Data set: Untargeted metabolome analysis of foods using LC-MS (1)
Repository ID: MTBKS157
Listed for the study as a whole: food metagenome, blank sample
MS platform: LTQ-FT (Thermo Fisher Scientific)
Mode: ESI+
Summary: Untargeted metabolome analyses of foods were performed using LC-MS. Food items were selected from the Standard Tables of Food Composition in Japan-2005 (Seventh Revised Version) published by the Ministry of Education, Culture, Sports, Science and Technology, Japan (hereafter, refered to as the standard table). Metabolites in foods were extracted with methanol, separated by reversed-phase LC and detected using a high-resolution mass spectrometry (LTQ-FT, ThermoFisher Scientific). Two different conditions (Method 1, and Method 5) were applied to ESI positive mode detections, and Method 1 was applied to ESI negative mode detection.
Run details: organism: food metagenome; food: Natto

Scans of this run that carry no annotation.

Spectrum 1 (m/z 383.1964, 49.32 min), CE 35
strong (>30%): 190.145
medium (5-30%): 365.271 337.271
weak (<5%): 172.066

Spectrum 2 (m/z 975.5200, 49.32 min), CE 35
strong (>30%): 956.915 957.792 927.996 893.927 763.565 926.511 713.219 937.041 892.976 870.229 825.622 864.218 828.196
medium (5-30%): 687.648 844.874 731.017 707.107 811.576 960.736 902.877 862.779 692.369 446.235 963.732 756.523 697.517 900.550 938.139

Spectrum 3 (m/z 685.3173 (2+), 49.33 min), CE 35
strong (>30%): 570.255 360.352 392.270 554.263 667.450 1108.672
medium (5-30%): 675.853 611.290 890.263 562.705 897.093 759.395 439.308 679.599 568.315 814.082 579.395 669.306 991.275 441.309 914.444 566.647 627.037 620.537 668.213 806.493 653.338 536.278

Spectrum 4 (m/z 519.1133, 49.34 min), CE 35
strong (>30%): 271.091
medium (5-30%): 433.059

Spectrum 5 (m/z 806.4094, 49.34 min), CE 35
strong (>30%): 544.385 516.339
medium (5-30%): 526.424 340.237 498.252
weak (<5%): 788.521 469.353 413.156 481.213

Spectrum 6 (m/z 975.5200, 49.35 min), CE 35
strong (>30%): 853.733 656.507 844.314 958.078 722.207 812.468 775.510 938.727 946.779 877.231 630.204
medium (5-30%): 747.650 358.819 931.836 857.773 913.823 888.613 947.461 590.020 632.226 949.671 686.446 862.139 602.645 514.397 715.751 843.513 586.403

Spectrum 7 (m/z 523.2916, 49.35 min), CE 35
strong (>30%): 408.202 263.079
medium (5-30%): 229.190 363.242 374.193 261.108 505.284 358.152
weak (<5%): 297.168

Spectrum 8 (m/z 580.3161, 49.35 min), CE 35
strong (>30%): 449.114 421.115 373.272
medium (5-30%): 562.323 318.173 534.293 320.141 261.098
weak (<5%): 467.216 561.580 336.194

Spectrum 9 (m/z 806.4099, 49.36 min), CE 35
strong (>30%): 544.363 516.306
medium (5-30%): 526.193 788.411 340.175 402.295
weak (<5%): 413.139 469.247

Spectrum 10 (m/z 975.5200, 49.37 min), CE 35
strong (>30%): 957.661 956.635 945.901 939.879 690.605 543.326 817.586 859.469 476.274 931.634 912.737 908.474 861.670
medium (5-30%): 306.782 458.006 475.438 947.788 875.624 499.456 829.589 672.530 763.417 694.504 725.946 827.386 792.645 903.718 771.354

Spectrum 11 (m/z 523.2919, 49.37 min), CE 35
strong (>30%): 408.152 263.198
medium (5-30%): 229.198 363.239 261.138 374.176 297.206 505.305 358.225
weak (<5%): 373.240 313.040

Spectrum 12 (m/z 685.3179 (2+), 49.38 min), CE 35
strong (>30%): 360.224 667.614 570.322
medium (5-30%): 473.202 554.237 440.250 525.401 520.447 391.400 668.389 640.473 657.646 566.240 456.422 613.919 620.239 536.267 395.318 1071.764 549.546 641.305 347.891 571.544 569.335 263.202 567.999 782.121 653.676

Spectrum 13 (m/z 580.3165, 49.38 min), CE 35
strong (>30%): 449.092 421.173 373.149
medium (5-30%): 562.288 318.214 320.133 534.314 336.141 467.272
weak (<5%): 189.012

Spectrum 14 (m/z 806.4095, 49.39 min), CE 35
strong (>30%): 544.369
medium (5-30%): 516.410 526.260 340.170
weak (<5%): 498.329 469.295 402.302

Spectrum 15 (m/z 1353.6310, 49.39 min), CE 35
strong (>30%): 1287.500 1339.915 1222.536 1328.088 1264.110 951.912 1317.962 1167.367 1283.300 1271.333 1237.638 735.459 1054.554 1336.513 1169.437 1036.095 863.445 618.191 785.426 1014.438 426.147 1334.734
medium (5-30%): 1204.673 1037.486 947.692 623.547 1141.238 1308.139

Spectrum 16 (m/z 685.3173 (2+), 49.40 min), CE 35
strong (>30%): 360.327 570.171
medium (5-30%): 667.334 473.269 554.435 263.219 674.942 520.234 602.611 668.565 580.121
weak (<5%): 441.472 553.454 457.404 631.238

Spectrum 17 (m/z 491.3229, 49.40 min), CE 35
strong (>30%): 360.248 326.156 279.230 247.130 245.217
medium (5-30%): 473.165 315.190 226.993 265.180 261.138 281.147 445.184 287.258 213.035 231.234
weak (<5%): 374.086

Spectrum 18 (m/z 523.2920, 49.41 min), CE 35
strong (>30%): 408.132 263.107
medium (5-30%): 229.211 363.239 261.132 358.275 297.165 374.209 313.178 505.402 357.403
weak (<5%): 352.161

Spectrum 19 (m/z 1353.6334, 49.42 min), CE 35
strong (>30%): 1140.540 1278.611 1053.092 1206.783 964.092 1325.384 1285.543 1334.596 1335.643 1292.771 1074.664 1247.178 1121.327 753.337
medium (5-30%): 1186.181 1252.749 1168.844 892.332 554.151 1316.531 1166.048 863.393 1320.517 1041.678 1258.711 773.256 1274.150 738.656

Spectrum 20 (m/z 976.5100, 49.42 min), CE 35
strong (>30%): 917.671 615.496 735.208 957.438 932.742 794.307 873.268 633.256 863.000 894.266 881.490 904.130
medium (5-30%): 816.591 728.013 809.724 882.490 913.473 746.544 774.502 952.679 888.489 572.271 922.708 722.464 511.887 811.972 731.507 316.752

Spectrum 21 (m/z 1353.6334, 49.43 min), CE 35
strong (>30%): 1257.924 1246.619 1320.775 1286.432 1163.668 974.656 701.463 1091.931 980.651 1231.947 914.106 592.288 619.390
medium (5-30%): 498.940 1248.544 806.497 1207.517 1149.451 1055.396 1275.477 1013.574 1077.746 602.523 967.671 1195.882 1318.769 748.363 829.611

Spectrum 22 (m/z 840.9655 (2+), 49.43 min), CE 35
strong (>30%): 719.096 775.661
medium (5-30%): 728.094 662.953 669.499 662.321 1337.677 776.499 1436.750 1437.829 606.060 761.715 719.988 1338.727 705.135 726.067 1111.579 766.677
weak (<5%): 613.123

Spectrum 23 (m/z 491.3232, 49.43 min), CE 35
strong (>30%): 360.151 279.171 326.104 245.167 473.381 247.135
medium (5-30%): 315.048 227.016 212.989 281.050 265.249 261.097 445.261 472.752 231.144

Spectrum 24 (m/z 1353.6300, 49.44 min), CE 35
strong (>30%): 951.983 1266.194 1336.707 1151.507 1335.668 647.307 1074.691 1130.339 1133.043 1140.631 1204.858 1001.734 969.403 1034.723 851.597 932.571 939.618
medium (5-30%): 472.409 1131.806 896.153 869.655 1264.250 693.368 1189.076 730.345 889.594 706.440 793.333

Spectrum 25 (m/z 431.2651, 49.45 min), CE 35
strong (>30%): 300.092
medium (5-30%): 272.196 414.299

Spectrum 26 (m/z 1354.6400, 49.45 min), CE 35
strong (>30%): 1336.418 1338.677 1320.910 593.415 986.652
medium (5-30%): 1191.843 1161.333 1128.617 981.491 1168.923 461.236 1002.871 1309.877 1319.058 1259.618 650.278 908.269 1076.591 1248.707 1135.641 938.947 1215.331 1169.793 642.971 1223.437 1140.315 1141.955 1091.462

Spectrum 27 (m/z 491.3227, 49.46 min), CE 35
strong (>30%): 360.105 279.149 326.179 473.268 246.975 245.230
medium (5-30%): 315.138 213.141 265.189 445.224 227.121 281.178 261.065

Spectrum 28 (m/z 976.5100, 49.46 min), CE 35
strong (>30%): 615.253 633.087 457.227 882.303 845.214 958.508 934.438 904.616 731.218 616.427 945.739 914.556 812.948 439.398 917.799 811.743 894.486
medium (5-30%): 818.013 908.996 862.869 940.442 794.569 768.428 930.864 828.371 957.567 712.500 918.977

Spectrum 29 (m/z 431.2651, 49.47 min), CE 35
strong (>30%): 300.081
medium (5-30%): 272.164 414.339

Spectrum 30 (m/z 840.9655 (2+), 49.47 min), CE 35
strong (>30%): 718.767 775.297
medium (5-30%): 662.303 1436.685 727.840 1337.616 669.328 605.775 1111.551 704.840 709.894 1224.521
weak (<5%): 766.482 612.841

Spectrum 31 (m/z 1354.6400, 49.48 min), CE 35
strong (>30%): 1336.207 1197.630 1132.264 1317.862 1110.758 1154.383 1310.995 1102.670 1264.563 1337.009 1287.826 1203.661 1247.988 1174.795 1185.696 938.586 738.239 1312.329 861.402 1122.807 698.719 1101.292 1292.847 708.374
medium (5-30%): 522.406 1257.735 835.513 1119.146

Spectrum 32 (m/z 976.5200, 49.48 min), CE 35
strong (>30%): 844.826 845.960 818.963 932.684 958.688 914.748 797.519 869.776 687.626 716.691 623.547 825.422 843.438 830.714 803.047 666.472 875.601 397.154 817.014 925.893 670.917 701.445 757.246 839.701 930.657 646.020 657.371
medium (5-30%): 599.308

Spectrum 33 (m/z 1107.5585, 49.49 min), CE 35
strong (>30%): 1056.600 1041.037 1035.309 811.440 849.275 970.906 950.969 581.331 1090.844 576.615 890.096 536.434
medium (5-30%): 928.682 960.413 1084.983 716.268 612.422 924.810 874.787 828.693 606.624 530.233 958.617 943.454 1076.797 568.062 1089.626 973.926

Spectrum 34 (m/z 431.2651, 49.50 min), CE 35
strong (>30%): 300.080
medium (5-30%): 272.243 414.345

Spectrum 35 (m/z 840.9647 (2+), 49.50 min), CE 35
strong (>30%): 718.817 775.325 662.332
medium (5-30%): 727.900 1436.881 669.377 1337.890 1111.512 605.822 1224.621 761.472 668.716 709.744 1337.283 704.781 646.871 766.480 725.830
weak (<5%): 612.779

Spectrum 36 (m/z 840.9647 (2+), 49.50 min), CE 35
strong (>30%): 719.094 775.588 662.544
medium (5-30%): 669.594 727.931 1337.719 720.008 1436.664 1437.740 605.941 776.495 1338.704 761.642 728.592
weak (<5%): 726.101 1111.508 766.638

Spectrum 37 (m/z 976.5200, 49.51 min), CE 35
strong (>30%): 862.583 914.845 932.844 959.813 854.650 716.774 853.757 912.426 926.499
medium (5-30%): 844.695 476.197 645.135 834.311 540.449 532.136 705.544 861.771 408.109 735.182 948.595 958.744 826.481 587.542 501.583 927.702 863.456 845.549 910.504

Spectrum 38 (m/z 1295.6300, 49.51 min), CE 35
strong (>30%): 1277.414 446.794 756.584 991.162
medium (5-30%): 1165.836 961.515 944.812 899.844 1109.630 1250.697 1018.558 1033.203 1103.576 757.736 1019.486 1181.589 727.519 1267.323 1075.538 670.718 469.544 1231.588 730.465 917.735

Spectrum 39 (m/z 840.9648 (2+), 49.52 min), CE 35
strong (>30%): 718.769 775.408
medium (5-30%): 662.304 727.923 1337.693 669.342 1436.689 605.869 725.795 704.848 613.057
weak (<5%): 1111.494 1224.756

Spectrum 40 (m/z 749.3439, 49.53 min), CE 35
strong (>30%): 600.260
medium (5-30%): 414.287 572.258 522.251 731.362 386.192 501.286 373.169

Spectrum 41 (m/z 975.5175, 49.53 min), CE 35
strong (>30%): 862.934 958.502 888.124 932.620 876.637 851.755 780.243 810.485
medium (5-30%): 875.872 955.850 860.744 854.393 938.236 953.861 812.634 667.525 653.227 611.941 577.363 931.870 579.870 576.227 761.397 458.268 792.769 949.941 529.146 758.661

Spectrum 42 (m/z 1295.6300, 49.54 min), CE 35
strong (>30%): 1213.188 938.390 896.607 1173.166 1190.627 1276.496 1159.929 1146.382 1277.500 910.957 1082.974 1005.494 986.795 488.335 1261.070 453.967 1133.442 832.991 1025.388 1017.000 884.372 1161.783
medium (5-30%): 1188.247 444.443 1150.147 690.026 1147.524 1207.060

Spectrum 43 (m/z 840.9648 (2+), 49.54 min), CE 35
strong (>30%): 719.103 775.667
medium (5-30%): 728.078 662.357 1337.645 663.019 1436.697 719.967 670.013 1338.685 705.082 1437.793 669.270 605.971 761.652

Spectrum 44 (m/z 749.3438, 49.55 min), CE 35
strong (>30%): 600.271
medium (5-30%): 414.180 572.299 731.266 522.283 386.219
weak (<5%): 593.305 501.292

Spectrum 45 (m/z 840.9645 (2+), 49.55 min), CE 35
strong (>30%): 719.010 775.564
medium (5-30%): 662.298 727.851 1337.668 669.555 1436.808 662.939 761.523 605.813 1437.714 1338.599 728.473 705.196 709.985 726.004
weak (<5%): 1111.598 1224.600

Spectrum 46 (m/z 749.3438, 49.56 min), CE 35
strong (>30%): 601.264 600.269
medium (5-30%): 414.186 573.266 415.248 732.348 386.254 572.308 523.271 522.157 594.277
weak (<5%): 387.201

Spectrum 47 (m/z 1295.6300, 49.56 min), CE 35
strong (>30%): 1251.391 1277.469 1169.243 809.351 1145.317 1093.549 1229.677 1112.418 1259.605 1257.451 1017.654 1143.947 1165.799
medium (5-30%): 1181.427 739.453 1083.447 1205.243 917.065 1241.280 1016.031 831.447 1177.428 1196.026 1278.182 1162.716 874.783 1262.879 938.471

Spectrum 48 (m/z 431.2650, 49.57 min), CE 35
strong (>30%): 300.057
medium (5-30%): 301.095 272.121 414.223 273.229

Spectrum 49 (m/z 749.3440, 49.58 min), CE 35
strong (>30%): 600.304
medium (5-30%): 572.350 414.240 522.203 731.386 386.158
weak (<5%): 501.183 593.297 369.174

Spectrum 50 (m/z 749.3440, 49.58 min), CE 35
strong (>30%): 601.281 600.261
medium (5-30%): 414.174 573.384 415.282 572.367 732.353 523.297 386.185 731.441 522.185
weak (<5%): 369.169 387.299 502.306

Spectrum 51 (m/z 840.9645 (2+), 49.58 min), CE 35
strong (>30%): 719.042 775.534 662.484
medium (5-30%): 728.055 669.497 1436.726 1337.654 761.533 1338.616 605.799 1437.782 726.040
weak (<5%): 704.887 1224.531
